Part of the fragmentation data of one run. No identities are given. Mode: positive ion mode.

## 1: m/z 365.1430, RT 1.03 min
major, 25-100%	97.0315 127.0548 161.0354 177.0030 187.0498 188.0637 209.0443 255.0733 273.0835 274.0891 277.1818 283.0980 293.2462 348.1425

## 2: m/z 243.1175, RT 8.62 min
major, 25-100%	139.1162 143.0646 156.0056 158.0406 170.0677 173.0864 173.1048 177.1713 181.0975 197.1543 198.0616 199.0731 203.0833 216.0771

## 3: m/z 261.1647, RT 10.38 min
major, 25-100%	81.0004 102.9789 134.9384 153.0065 177.9792 191.8658 193.1747 197.9532 217.0762 225.9051 242.9512 244.9032

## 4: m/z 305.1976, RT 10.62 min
major, 25-100%	121.9921 207.9057 209.8842 215.1650 229.8792 245.1142 248.7670 255.8798 258.1486 263.9083 276.0405 284.9538 285.9962 286.9562

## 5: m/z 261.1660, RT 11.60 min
major, 25-100%	63.0839 123.9121 131.1027 155.1107 158.8961

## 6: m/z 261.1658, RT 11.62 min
major, 25-100%	101.8487 101.9813 106.9914 113.0170 116.9693 128.9602 135.1438 143.9924 223.0596 225.0376 227.8798 240.1387 240.8979 251.0793

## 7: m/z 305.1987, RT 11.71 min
major, 25-100%	117.0790 120.0674 155.8673 186.0191 195.9971 197.8851 227.8886 237.8786 241.0862 245.8934 261.9993 263.8613 281.8710 303.1548

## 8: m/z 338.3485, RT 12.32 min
major, 25-100%	75.0038 146.9976 149.0266 164.9197 178.1454 232.2442 239.1430 239.1693 289.8858 292.1605 292.8685 307.8189 309.1682

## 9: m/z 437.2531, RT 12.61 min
major, 25-100%	297.2425
minor, 0-25%	52.9534 215.1009 216.0645 223.2043 266.2458 268.0869 280.2625 355.0569 370.0367 411.2757 429.1609 430.1468 435.6760

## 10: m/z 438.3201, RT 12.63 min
major, 25-100%	297.2400 298.2475 420.2518
minor, 0-25%	216.0624 216.9906 242.0880 266.2460 289.0493 377.2140 386.1405 411.2884 421.2361 423.3548 426.1357

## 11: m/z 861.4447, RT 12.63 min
major, 25-100%	361.0489 387.0360 491.2192 612.0974 815.3113 816.3214 859.3445
minor, 0-25%	319.0419 345.0617 362.0519 405.0454 473.2093 492.2332 753.3074

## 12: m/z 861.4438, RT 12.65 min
major, 25-100%	230.0299 361.0507 362.0498 387.0319 407.0540 619.1372 815.3092
minor, 0-25%	327.0422 334.0315 347.0378 347.0683 364.0720 406.0536 474.2137

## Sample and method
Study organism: Microbial and fungal isolates from lichen
Acquired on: maXis
Preparation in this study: Agar plugs extracted with 4:1 ethyl acetate-methanol plus 0.1% TFA, sonicated, dried, resuspended in acetonitrile; UHPLC Kinetex C18 with water/acetonitrile formic acid gradient, maXis Q-TOF, ESI positive, data-dependent MS/MS.
Material: agar culture extract
Study: Lichen isolates
